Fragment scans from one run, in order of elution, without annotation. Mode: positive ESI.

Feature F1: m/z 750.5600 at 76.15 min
364.2808,"100"  390.2964,"59"  732.6095,"40"  387.2845,"37"  392.3716,"23"  609.7083,"14"  361.2530,"13"  707.6642,"9"  365.2211,"5"  366.3239,"4"  359.3961,"4"  414.2951,"3"  510.2353,"3"  706.7068,"3"  626.6793,"3"  385.3927,"2"  294.2642,"2"  714.5423,"2"  663.8382,"2"  391.3980,"2"  565.5882,"2"  441.3713,"2"  466.4840,"2"  549.7017,"2"  680.1669,"2"  666.6081,"2"  508.4370,"2"  561.3676,"1"

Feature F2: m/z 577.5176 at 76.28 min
265.2213,"100"  239.1970,"63"  321.2614,"29"  503.5368,"28"  247.2155,"21"  569.0583,"12"  237.2272,"10"  135.1245,"9"  165.0993,"8"  559.6166,"8"  149.1133,"8"  151.1550,"8"  313.3830,"7"  137.1329,"7"  221.1476,"6"  173.1744,"5"  121.1072,"5"  341.3227,"5"  123.1228,"5"  303.3772,"4"  163.1652,"3"  297.1670,"3"  560.4833,"3"  569.9031,"3"  283.1235,"3"  521.4849,"3"  125.1589,"2"  205.2295,"2"

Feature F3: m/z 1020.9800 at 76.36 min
719.8307,"100"  718.7854,"71"  606.6990,"60"  720.8588,"55"  691.6721,"53"  607.6696,"43"  721.8224,"39"  634.6959,"39"  663.7161,"36"  690.7516,"35"  1004.1156,"24"  635.5888,"20"  747.8962,"20"  636.6972,"16"  717.7983,"16"  935.7515,"15"  633.6567,"15"  605.6937,"14"  662.0898,"13"  662.7680,"12"  689.6997,"11"  608.8336,"11"  693.8817,"8"  748.9145,"7"  692.3603,"7"  579.5823,"6"  1003.2177,"6"  664.8333,"6"

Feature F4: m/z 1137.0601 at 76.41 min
863.8536,"100"  862.8653,"59"  835.8568,"34"  834.8491,"22"  861.9465,"10"  864.5224,"4"  833.9291,"4"  865.4294,"1"

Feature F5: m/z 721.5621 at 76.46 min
184.0149,"100"  595.4765,"87"  606.3383,"54"  704.5186,"40"  661.6051,"36"  597.6773,"35"  703.7643,"22"  185.0802,"16"  615.5013,"13"  580.7233,"9"  567.7635,"9"  186.1366,"8"  596.4584,"6"  575.6170,"5"  422.5114,"5"  685.7153,"5"  469.1935,"5"  616.7394,"4"  626.9305,"4"  503.7388,"4"  519.3470,"4"  675.4223,"4"  594.4933,"4"  501.0535,"4"  609.6119,"3"  467.4346,"3"  435.4400,"3"  343.2728,"3"

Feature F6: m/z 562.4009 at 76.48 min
544.5576,"100"  475.3047,"31"  436.9086,"28"  450.2633,"26"  545.4376,"25"  339.3769,"23"  153.1395,"20"  502.1279,"20"  466.7452,"17"  351.3734,"15"  432.4213,"15"  445.4106,"14"  525.5733,"14"  359.2734,"14"  250.0166,"14"  408.3051,"13"  404.3706,"12"  527.3180,"12"  318.9441,"12"  446.9551,"12"  419.3607,"11"  471.6600,"10"  552.1284,"10"  530.4327,"10"  526.4578,"9"  381.3775,"9"  418.4931,"9"  431.1027,"9"

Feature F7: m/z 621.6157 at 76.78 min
604.5206,"100"  603.8071,"95"  337.3235,"86"  319.3710,"84"  155.1614,"83"  325.3562,"71"  197.1817,"70"  291.3560,"56"  281.3381,"51"  183.1468,"47"  211.2511,"39"  267.2711,"34"  141.1590,"34"  169.1255,"34"  412.4318,"26"  605.4380,"23"  297.1959,"23"  282.3442,"21"  495.3425,"17"  225.2348,"17"  239.2708,"16"  413.2229,"16"  577.5813,"16"  311.3390,"15"  565.3875,"15"  586.4538,"15"  601.1149,"14"  307.1044,"13"

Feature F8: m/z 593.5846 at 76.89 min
585.1812,"100"  309.3341,"52"  576.8739,"26"  253.2351,"18"  575.6207,"16"  337.3611,"16"  169.1963,"10"  459.1733,"9"  385.9921,"7"  257.2573,"6"  506.6055,"6"  541.0013,"5"  238.2699,"5"  327.3825,"5"  267.2771,"5"  537.4171,"5"  400.0591,"5"  217.1316,"4"  533.3251,"4"  495.4828,"4"  239.2781,"4"  297.2986,"4"  333.3149,"4"  321.2868,"4"  310.3783,"4"  155.1741,"3"  566.7211,"3"  457.3792,"3"

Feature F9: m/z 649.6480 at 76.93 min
393.4164,"100"  375.3839,"85"  239.2325,"63"  225.2417,"58"  169.1217,"57"  631.6859,"54"  253.2625,"52"  183.1481,"49"  197.2480,"47"  297.3320,"44"  155.1119,"38"  632.5994,"34"  376.4404,"17"  295.3132,"16"  221.0161,"12"  518.8922,"11"  153.1868,"11"  139.1283,"10"  583.1151,"8"  235.2648,"8"  593.4068,"7"  298.2514,"7"  165.0982,"7"  407.4352,"6"  335.3259,"6"  614.9566,"6"  412.4576,"6"  608.3280,"6"

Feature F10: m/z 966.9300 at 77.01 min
665.7095,"100"  580.5794,"93"  664.7824,"93"  581.6719,"70"  693.7115,"37"  579.6858,"30"  692.7485,"28"  663.7639,"20"  881.7040,"17"  691.8314,"11"  553.5651,"6"  882.7597,"4"  949.7654,"3"  619.6182,"3"  666.4968,"3"  609.7288,"3"  830.9149,"3"  948.7928,"2"  935.6153,"2"  903.1246,"2"  685.8107,"2"  821.6751,"2"  706.5692,"2"  566.6184,"2"  607.6744,"1"  907.4889,"1"  634.8867,"1"  462.5264,"1"

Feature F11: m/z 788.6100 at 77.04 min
184.0715,"100"  603.6115,"39"  770.6384,"16"  185.0318,"11"  771.6247,"10"  647.6339,"9"  729.6359,"9"  745.5508,"6"  505.3517,"3"  545.4602,"3"  513.3051,"3"  577.6584,"3"  524.6426,"2"  517.4303,"2"  730.6190,"2"  403.4029,"2"  559.7579,"2"  531.5474,"2"  291.1851,"2"  607.4919,"2"  475.9989,"2"  702.9380,"2"  648.7271,"2"  618.5797,"2"  605.6677,"2"  504.5772,"1"  450.1749,"1"  401.2404,"1"

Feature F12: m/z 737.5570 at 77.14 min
263.2708,"100"  475.4771,"32"  719.6976,"24"  663.4841,"23"  651.2131,"16"  601.6064,"15"  583.5980,"14"  457.4095,"13"  613.6072,"13"  720.5798,"10"  283.2732,"10"  710.1196,"10"  319.3643,"8"  443.4519,"8"  508.7309,"8"  455.1501,"7"  605.4094,"7"  664.8359,"7"  494.4589,"6"  569.4589,"6"  695.8648,"6"  420.2874,"6"  323.3126,"6"  247.2064,"6"  401.3824,"5"  301.2962,"5"  681.7244,"5"  679.3431,"5"

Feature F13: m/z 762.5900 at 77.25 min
184.0319,"100"  185.0332,"33"  577.5830,"24"  186.0898,"11"  621.6032,"7"  378.3638,"6"  744.7882,"5"  719.4145,"4"  385.3404,"3"  475.3153,"3"  497.4828,"2"  704.6600,"2"  505.3848,"2"  743.9149,"2"  506.3316,"2"  527.2694,"2"  521.5253,"2"  727.4983,"1"  569.5972,"1"  437.4434,"1"  615.8408,"1"  720.7111,"1"  627.7471,"1"  745.6592,"1"  545.5850,"1"  622.6807,"1"  576.1899,"1"  677.5021,"1"

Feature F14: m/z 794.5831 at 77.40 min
653.6309,"100"  523.5067,"92"  184.0911,"66"  549.5345,"54"  735.5665,"50"  794.5812,"46"  521.6501,"36"  777.7305,"23"  495.5952,"22"  776.7572,"21"  551.6860,"21"  535.5825,"15"  537.5284,"14"  457.3083,"13"  577.6676,"9"  509.4996,"9"  789.0752,"7"  538.4373,"6"  654.6395,"5"  658.6982,"5"  236.1224,"5"  582.2180,"4"  536.5150,"4"  563.5532,"4"  507.5596,"4"  652.6312,"4"  622.7014,"4"  437.4204,"4"

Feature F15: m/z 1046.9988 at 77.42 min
661.6442,"100"  689.6813,"57"  747.7543,"49"  663.6522,"43"  717.7692,"38"  633.6795,"31"  773.7396,"23"  691.6294,"10"  745.7831,"10"  1030.0533,"9"  635.7939,"9"  775.9453,"7"  605.5049,"5"  662.2828,"4"  910.6059,"3"  885.7994,"2"  653.5815,"2"  789.7799,"2"  719.6872,"2"  808.7225,"1"  801.6025,"1"  420.1791,"1"

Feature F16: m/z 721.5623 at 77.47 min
184.0233,"100"  595.3439,"85"  606.5103,"74"  704.4088,"43"  661.5186,"35"  597.6345,"24"  185.0824,"14"  703.4374,"10"  605.5044,"8"  580.7598,"8"  709.5012,"7"  578.9714,"7"  577.0248,"5"  197.1294,"5"  581.5081,"5"  705.6282,"4"  465.3232,"4"  630.9357,"3"  407.1861,"3"  675.5454,"3"  315.2205,"3"  267.0957,"3"  663.2661,"3"  592.4393,"3"  539.5160,"3"  499.1855,"3"  679.4924,"3"  575.6858,"3"

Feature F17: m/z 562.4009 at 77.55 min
544.6349,"100"  545.4548,"37"  502.4483,"24"  402.0622,"22"  504.5859,"19"  280.3265,"19"  306.3137,"18"  544.0089,"18"  340.3372,"15"  478.4662,"14"  279.2139,"14"  399.2757,"13"  308.7635,"13"  426.2862,"12"  324.3729,"11"  480.4023,"11"  527.5032,"11"  520.3604,"10"  133.0705,"10"  536.8305,"9"  380.1606,"9"  312.3496,"9"  248.9951,"9"  332.2452,"8"  528.2111,"8"  485.3599,"8"  474.7431,"8"  458.9994,"8"

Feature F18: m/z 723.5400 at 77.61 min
599.5260,"100"  365.3550,"19"  664.4700,"15"  706.6042,"14"  705.6053,"14"  364.2969,"13"  625.7049,"12"  597.4576,"7"  577.5455,"7"  249.2317,"6"  663.5519,"6"  360.3452,"5"  694.8622,"5"  687.7100,"4"  265.2760,"3"  596.4208,"3"  688.4116,"3"  359.3390,"3"  520.4155,"3"  680.7200,"3"  184.0621,"2"  348.3831,"2"  563.6505,"2"  452.4407,"2"  341.2244,"2"  601.5405,"2"  456.2949,"2"  337.3053,"2"

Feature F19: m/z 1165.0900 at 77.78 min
891.9130,"100"  863.9507,"84"  862.9385,"56"  890.8907,"53"  861.8823,"15"  889.9702,"5"  892.7047,"2"  864.7702,"2"  865.6579,"2"  1147.0297,"2"  873.3203,"1"  909.6238,"1"

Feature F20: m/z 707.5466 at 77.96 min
184.0446,"100"  185.0452,"24"  609.6608,"11"  689.6913,"9"  592.3798,"7"  407.3495,"6"  583.0905,"6"  580.4893,"6"  186.1315,"6"  699.4131,"5"  357.2068,"4"  561.5395,"4"  581.4897,"3"  579.5493,"3"  454.3518,"3"  583.7485,"3"  565.6007,"3"  690.5538,"2"  566.4871,"2"  594.4152,"2"  652.0092,"2"  423.2281,"2"  507.5183,"2"  469.4512,"2"  215.1155,"2"  620.9244,"2"  541.6161,"2"  172.9086,"2"

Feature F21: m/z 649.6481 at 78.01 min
365.4007,"100"  631.6653,"84"  632.5653,"68"  325.3562,"46"  347.3862,"36"  169.1642,"36"  141.1243,"32"  461.4751,"31"  225.2865,"30"  197.2108,"29"  155.1945,"28"  593.5702,"28"  267.3077,"26"  633.5505,"25"  266.2357,"21"  264.3293,"21"  280.2008,"19"  508.6072,"18"  619.7193,"18"  537.4932,"17"  221.2212,"16"  207.1563,"16"  223.0865,"15"  302.2718,"15"  445.5062,"15"  337.3912,"15"  179.1620,"15"  369.3729,"14"

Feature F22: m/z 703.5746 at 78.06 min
184.0287,"100"  685.6446,"24"  364.3260,"10"  365.3362,"9"  605.5414,"4"  184.7937,"2"  686.8488,"2"  339.4156,"2"  660.1237,"2"

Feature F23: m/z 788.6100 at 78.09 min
183.9903,"100"  603.5706,"32"  729.5917,"10"  185.0128,"8"  771.4807,"8"  745.5355,"8"  770.5911,"7"  647.6677,"5"  730.7774,"3"  648.5421,"3"  460.1865,"2"  361.2214,"2"  186.0953,"2"  476.2689,"2"  746.4713,"2"  524.4487,"2"  621.7527,"2"  371.0832,"1"  532.4744,"1"  607.5766,"1"  478.3881,"1"  506.3188,"1"  744.6680,"1"  530.4086,"1"  703.7126,"1"  469.4446,"1"  706.4317,"1"

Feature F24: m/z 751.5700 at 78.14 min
364.2635,"100"  365.3292,"70"  733.7878,"52"  390.3625,"44"  391.3794,"42"  388.3860,"38"  387.2780,"38"  393.3658,"33"  627.6672,"31"  392.4595,"24"  610.7410,"20"  472.9338,"18"  277.3002,"16"  708.6778,"16"  663.6733,"12"  361.3558,"12"  593.2986,"11"  266.2672,"9"  712.5179,"8"  367.4085,"7"  732.9962,"7"  269.7283,"7"  389.3692,"6"  653.6589,"5"  366.3651,"5"  200.1666,"5"  579.3334,"5"  386.4114,"5"

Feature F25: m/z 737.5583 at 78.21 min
263.2562,"100"  719.5702,"52"  720.5397,"46"  677.4946,"46"  663.4358,"43"  475.3524,"28"  681.6612,"27"  702.6953,"26"  245.2413,"24"  729.2155,"22"  184.1547,"21"  425.4468,"20"  519.4341,"18"  676.4105,"15"  529.3700,"15"  701.7742,"15"  664.2604,"14"  635.5449,"14"  601.7704,"14"  291.1807,"14"  472.3311,"13"  439.3922,"13"  613.6363,"11"  379.3486,"11"  708.2128,"11"  679.6122,"11"  596.6015,"10"  607.4536,"10"

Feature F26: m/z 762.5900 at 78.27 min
183.9985,"100"  577.6273,"25"  184.9734,"22"  186.0353,"13"  719.5881,"6"  378.3820,"5"  385.2654,"3"  621.5967,"3"  744.8677,"3"  508.4307,"3"  722.2898,"3"  505.5500,"2"  727.6624,"2"  565.9215,"2"  625.7643,"2"  643.5494,"2"  462.2569,"2"  476.4421,"1"  511.2116,"1"  552.3569,"1"  636.6581,"1"  543.4862,"1"  517.6820,"1"  496.2074,"1"  732.6207,"1"  325.3456,"1"  685.3474,"1"  491.2933,"1"

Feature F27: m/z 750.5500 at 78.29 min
364.2484,"100"  390.3088,"56"  387.2855,"50"  732.5815,"39"  392.3401,"23"  609.6586,"16"  361.3185,"15"  359.2578,"11"  365.2178,"5"  626.6063,"5"  266.2754,"5"  386.3392,"4"  733.6423,"4"  362.3198,"3"  184.0549,"2"  706.6578,"2"  479.6727,"2"  663.5338,"2"  708.6998,"2"  508.6030,"2"  519.6226,"2"  652.6983,"1"  692.6808,"1"  475.4866,"1"  707.5823,"1"  500.3611,"1"  393.2660,"1"  694.4500,"1"

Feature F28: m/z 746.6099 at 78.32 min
184.0161,"100"  605.5887,"94"  703.5862,"19"  704.6061,"5"  463.2655,"3"  729.0533,"3"  729.8936,"2"  606.6714,"2"  728.3377,"2"  434.3506,"2"  661.5232,"2"  481.3552,"2"  700.5789,"1"  433.3030,"1"  184.9303,"1"  623.6569,"1"

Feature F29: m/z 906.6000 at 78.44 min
605.6632,"100"  607.5611,"76"  821.5531,"71"  646.5491,"61"  889.8671,"30"  577.7167,"25"  604.5569,"16"  888.9117,"14"  626.6553,"14"  633.8000,"13"  287.0144,"12"  822.4630,"11"  819.7935,"10"  710.4965,"9"  661.6991,"9"  723.5494,"8"  786.7361,"8"  551.7219,"8"  579.5305,"8"  648.5457,"7"  782.7633,"7"  635.8295,"7"  326.0625,"7"  280.1774,"7"  576.6432,"6"  770.5195,"6"  609.7687,"6"  355.1906,"4"

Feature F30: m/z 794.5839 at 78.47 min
523.5439,"100"  653.5975,"97"  184.0184,"49"  735.6901,"45"  777.7256,"30"  521.5250,"29"  551.6912,"25"  549.6617,"18"  537.5129,"18"  495.5155,"12"  535.7473,"9"  652.6953,"8"  457.2643,"8"  459.4120,"7"  509.4768,"7"  622.6764,"7"  438.2919,"7"  776.6636,"7"  751.7638,"6"  614.7159,"6"  198.9311,"5"  577.5802,"5"  611.7170,"5"  437.2119,"5"  465.2969,"4"  520.5182,"4"  563.6559,"4"  522.5354,"4"

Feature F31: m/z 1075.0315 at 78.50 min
689.6913,"100"  775.8163,"39"  661.6958,"18"  717.6994,"12"  691.7813,"9"  663.7474,"8"  1058.0930,"7"  801.8441,"7"  773.8711,"6"  719.8375,"2"  1059.1254,"2"  803.8687,"1"  603.6050,"1"  1056.4374,"1"  690.7674,"1"

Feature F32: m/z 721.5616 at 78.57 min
661.5301,"100"  704.5414,"96"  606.4332,"89"  184.0358,"84"  595.3710,"82"  597.6567,"39"  703.6857,"31"  469.2390,"19"  591.7776,"10"  565.5617,"9"  638.1609,"9"  185.1481,"9"  685.8030,"8"  433.2128,"8"  662.7612,"7"  592.6598,"7"  623.6293,"7"  482.9257,"6"  589.3858,"6"  328.3574,"5"  443.4134,"5"  575.6361,"5"  353.3029,"5"  615.8571,"5"  637.0126,"5"  515.5970,"5"  386.2321,"5"  283.1666,"5"

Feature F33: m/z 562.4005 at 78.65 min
545.4974,"100"  544.5487,"95"  520.0012,"35"  532.3400,"24"  518.3239,"23"  530.1201,"23"  526.4492,"22"  502.3268,"22"  280.3140,"21"  415.4119,"20"  450.1173,"17"  251.0783,"15"  534.8730,"14"  354.2672,"13"  264.2020,"13"  471.2741,"12"  303.2176,"12"  331.1445,"12"  373.3082,"12"  216.1255,"11"  270.2519,"10"  458.5524,"10"  527.4412,"10"  345.3302,"9"  307.2696,"9"  262.2672,"9"  189.0472,"9"  468.5711,"8"

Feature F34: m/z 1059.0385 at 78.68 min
730.8657,"100"  973.8138,"91"  928.1854,"77"  647.7340,"70"  1041.7788,"52"  712.6828,"41"  743.8276,"40"  629.7703,"39"  974.7631,"31"  834.6302,"29"  689.7544,"29"  788.1285,"27"  919.5617,"27"  1028.7719,"21"  783.6261,"19"  846.6625,"17"  1043.4041,"17"  1038.6582,"16"  922.4663,"15"  1014.8732,"15"  504.4770,"15"  432.8719,"11"  867.7527,"10"  994.5007,"9"

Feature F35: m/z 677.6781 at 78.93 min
617.5558,"100"  393.4028,"86"  253.2782,"83"  660.5735,"77"  337.3203,"71"  267.3195,"56"  621.5541,"51"  661.5620,"51"  659.3476,"36"  155.1273,"33"  225.2089,"29"  369.3795,"24"  325.2798,"22"  197.2488,"19"  370.3342,"17"  184.0008,"16"  183.0403,"15"  127.1335,"15"  600.6237,"15"  412.7893,"13"  537.5013,"12"  592.5817,"12"  291.3631,"11"  436.3455,"11"  460.2521,"11"  668.5388,"11"  281.2794,"10"  467.5096,"9"

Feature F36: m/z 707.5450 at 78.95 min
183.9889,"100"  185.0481,"25"  581.4246,"17"  580.5306,"11"  606.5524,"10"  583.7440,"9"  689.5811,"8"  592.5504,"7"  413.2672,"6"  323.3039,"5"  185.9506,"5"  609.7703,"5"  439.4490,"4"  274.1339,"3"  685.4910,"3"  561.6804,"3"  690.4808,"3"  455.3990,"3"  324.3809,"3"  367.3793,"3"  602.6365,"3"  575.5768,"3"  621.5293,"2"  275.0873,"2"  479.2556,"2"  497.3616,"2"  469.2167,"2"  663.3077,"2"

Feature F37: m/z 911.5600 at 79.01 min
651.5476,"100"  282.9471,"28"  629.6404,"13"  650.5614,"9"  649.6835,"7"  669.6913,"6"  287.1914,"3"  627.4657,"2"  284.0684,"2"  894.2934,"1"  655.6245,"1"  652.4852,"1"  265.1133,"1"

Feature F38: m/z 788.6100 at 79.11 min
184.0441,"100"  603.5634,"29"  647.5699,"8"  729.4908,"7"  771.4819,"7"  185.0878,"6"  745.6235,"3"  770.6213,"3"  744.6501,"2"  753.2606,"2"  607.4681,"2"  504.4418,"2"  648.5716,"2"  730.6473,"2"  537.5817,"2"  604.4572,"1"  252.1894,"1"  559.5627,"1"  392.0242,"1"  294.3543,"1"  746.5197,"1"  441.3123,"1"  674.4409,"1"  303.2469,"1"  532.0032,"1"  610.5003,"1"  420.4312,"1"  547.3662,"1"

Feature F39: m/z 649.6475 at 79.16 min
631.6501,"100"  393.4818,"97"  632.6235,"86"  337.3677,"76"  593.5979,"43"  155.1893,"38"  211.1622,"36"  239.3023,"34"  225.1797,"32"  253.0734,"32"  169.1353,"27"  341.2929,"25"  594.3603,"17"  500.5757,"17"  505.5910,"16"  165.1351,"16"  279.1426,"16"  319.1303,"15"  325.4023,"15"  265.2725,"15"  633.4477,"14"  339.2959,"14"  297.3499,"13"  354.3492,"13"  605.6554,"13"  619.6731,"13"  394.3273,"13"  365.4088,"12"

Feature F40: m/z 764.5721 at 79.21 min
623.5517,"100"  493.4356,"26"  746.7439,"24"  705.5729,"21"  184.0438,"20"  747.5591,"14"  378.3643,"12"  579.7189,"12"  720.5195,"9"  521.5889,"8"  663.6644,"8"  704.5421,"6"  273.2153,"5"  467.5587,"5"  507.5306,"5"  536.2167,"4"  509.8956,"4"  547.5717,"4"  628.9053,"4"  533.6063,"3"  313.0956,"3"  679.5829,"3"  734.3466,"3"  255.2681,"3"  463.2325,"3"  701.8659,"3"  519.5299,"3"  458.7944,"3"

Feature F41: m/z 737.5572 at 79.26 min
263.2018,"100"  719.6806,"73"  475.3867,"34"  707.5174,"19"  663.4528,"15"  519.4442,"14"  613.7309,"13"  602.2010,"13"  303.1219,"11"  596.5397,"10"  154.9488,"10"  184.0143,"9"  437.4390,"9"  659.5906,"9"  678.6461,"8"  301.1707,"8"  458.2939,"8"  520.0952,"8"  597.6021,"8"  345.1034,"8"  161.0075,"8"  591.6392,"8"  620.7386,"8"  181.1576,"8"  664.4326,"8"  625.5336,"7"  583.6042,"7"  601.4228,"7"

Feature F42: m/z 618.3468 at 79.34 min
601.3104,"100"  341.3840,"7"  529.4257,"3"  342.3902,"3"  583.3871,"3"  517.2319,"3"  533.0677,"2"  191.2204,"2"  444.5263,"2"  469.5291,"2"  247.1598,"2"  246.2643,"2"  321.2319,"2"  581.8339,"2"  556.8812,"2"  588.6971,"2"  602.3293,"2"  254.2979,"2"  250.1773,"2"  335.3590,"2"  220.0991,"2"  531.3588,"1"  217.1082,"1"  347.0648,"1"  386.1993,"1"  433.3527,"1"  279.2112,"1"  367.4180,"1"

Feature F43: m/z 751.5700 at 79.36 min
365.3082,"100"  364.2411,"77"  390.3915,"51"  733.5246,"48"  627.5683,"45"  391.3620,"41"  387.2863,"36"  388.3643,"34"  393.3023,"29"  392.2676,"25"  734.3964,"20"  361.4225,"16"  610.5753,"12"  708.6639,"11"  277.2840,"11"  366.2042,"9"  665.4859,"8"  360.3016,"8"  716.5039,"8"  686.0985,"6"  724.1443,"6"  357.8774,"6"  709.5043,"5"  561.4847,"5"  735.3437,"5"  362.2865,"5"  635.8346,"5"  284.3012,"4"

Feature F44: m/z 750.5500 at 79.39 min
364.3241,"100"  390.2953,"74"  387.2910,"46"  732.6597,"40"  392.3251,"21"  361.3256,"15"  609.6478,"9"  626.5823,"7"  365.3391,"5"  359.3439,"5"  266.2928,"4"  366.4059,"3"  707.6756,"3"  283.3340,"3"  184.0704,"2"  388.8845,"2"  733.8751,"2"  493.5614,"2"  708.4451,"2"  613.0208,"2"  185.0847,"2"  490.5931,"2"  481.5732,"1"  627.6765,"1"  321.3923,"1"  510.3647,"1"  740.4766,"1"  313.2884,"1"

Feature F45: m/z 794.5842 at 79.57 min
523.5560,"100"  653.7153,"82"  184.0224,"61"  549.6285,"43"  521.5168,"37"  735.6489,"28"  495.5307,"27"  777.3668,"16"  457.4018,"14"  537.6153,"13"  776.3941,"13"  551.6751,"12"  535.5372,"12"  459.3951,"9"  614.7090,"7"  652.5879,"6"  464.4441,"6"  438.2871,"5"  198.9783,"5"  522.6976,"5"  524.3666,"5"  611.7505,"5"  411.2935,"5"  550.4595,"4"  507.3608,"4"  285.2704,"4"  493.3729,"4"  715.4689,"4"

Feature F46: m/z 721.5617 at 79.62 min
595.4521,"100"  606.5002,"84"  184.0455,"64"  704.5611,"47"  661.5661,"23"  597.6035,"17"  580.9255,"13"  469.2924,"11"  692.0339,"9"  703.6872,"8"  596.1706,"7"  185.0822,"7"  372.9149,"4"  585.1774,"4"  283.0712,"3"  623.6523,"3"  686.6143,"3"  648.1226,"3"  464.3531,"3"  679.7230,"3"  522.3985,"3"  160.9534,"3"  621.5712,"3"  455.6981,"3"  557.3555,"3"  602.5054,"3"  635.6461,"3"  482.5797,"3"

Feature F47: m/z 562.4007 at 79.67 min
544.5913,"100"  545.4955,"38"  280.3269,"22"  502.7751,"16"  543.7872,"16"  516.7136,"14"  425.5111,"13"  505.4237,"12"  484.2431,"12"  476.4538,"10"  432.2675,"10"  473.2515,"10"  443.2853,"9"  411.1803,"9"  154.1066,"8"  532.0944,"8"  185.1866,"8"  401.1080,"8"  548.4593,"7"  475.5007,"7"  381.1039,"7"  370.3040,"6"  521.6967,"6"  421.4518,"5"  526.2796,"5"  299.0135,"5"  262.0907,"5"  289.8534,"5"

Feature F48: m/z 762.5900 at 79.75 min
184.0367,"100"  185.0271,"28"  577.6537,"23"  185.9592,"12"  378.3017,"9"  745.6097,"6"  719.4859,"5"  475.4183,"4"  385.2832,"3"  621.6274,"3"  506.5276,"2"  744.3792,"2"  476.3380,"2"  650.8047,"2"  626.7950,"2"  371.2968,"2"  720.5740,"2"  505.4995,"2"  496.5781,"1"  519.6680,"1"  608.8168,"1"  498.5185,"1"  702.0453,"1"  688.2798,"1"  563.6721,"1"  689.7621,"1"  510.9280,"1"  622.6042,"1"

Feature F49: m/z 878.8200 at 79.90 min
579.5865,"100"  605.6075,"97"  577.5732,"93"  793.5649,"22"  861.8779,"20"  607.7423,"15"  578.6549,"13"  551.6350,"13"  794.6851,"11"  633.6996,"8"  576.6979,"7"  597.6828,"6"  761.8167,"4"  604.6546,"4"  860.7837,"4"  581.5728,"4"  591.7008,"4"  593.6628,"4"  791.6023,"4"  747.5832,"4"  606.7879,"3"  603.7356,"3"  760.6837,"3"  742.5356,"3"  599.6645,"3"  665.4716,"3"  627.6320,"2"  756.6664,"2"

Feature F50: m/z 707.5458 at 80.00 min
183.9894,"100"  185.0574,"38"  689.6937,"15"  699.0391,"15"  592.5442,"12"  580.4617,"10"  661.6454,"10"  561.5120,"10"  679.4277,"8"  341.3907,"6"  581.3593,"6"  337.0369,"5"  672.6443,"5"  566.6337,"5"  266.1700,"5"  557.9525,"4"  665.1848,"4"  606.4611,"4"  693.0113,"4"  469.4264,"4"  540.5544,"4"  394.3613,"3"  467.3511,"3"  595.4034,"3"  647.4178,"3"  671.8875,"3"  480.0538,"3"  583.5364,"3"

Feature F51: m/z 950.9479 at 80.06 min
631.5363,"100"  677.7890,"86"  605.5851,"85"  691.6457,"79"  933.8162,"61"  866.6391,"47"  690.6395,"47"  932.8375,"46"  565.7816,"37"  652.7014,"34"  603.5258,"34"  604.5629,"32"  651.7006,"32"  649.7813,"31"  663.7984,"29"  850.3732,"25"  868.7554,"24"  893.4379,"22"  579.5323,"21"  865.5907,"21"  419.3380,"18"  791.8830,"18"  666.8004,"17"  679.5320,"17"  588.1410,"17"  728.5311,"16"  758.7908,"15"  625.4019,"15"

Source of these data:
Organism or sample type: Homo sapiens
Acquired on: LTQ Orbitrap Velos
Preparation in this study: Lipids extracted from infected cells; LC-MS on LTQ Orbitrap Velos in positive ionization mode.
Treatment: mock infection
Dose: MOI 5
Strain: 2B4
Time: 0 h post-infection
Material: cells
Method: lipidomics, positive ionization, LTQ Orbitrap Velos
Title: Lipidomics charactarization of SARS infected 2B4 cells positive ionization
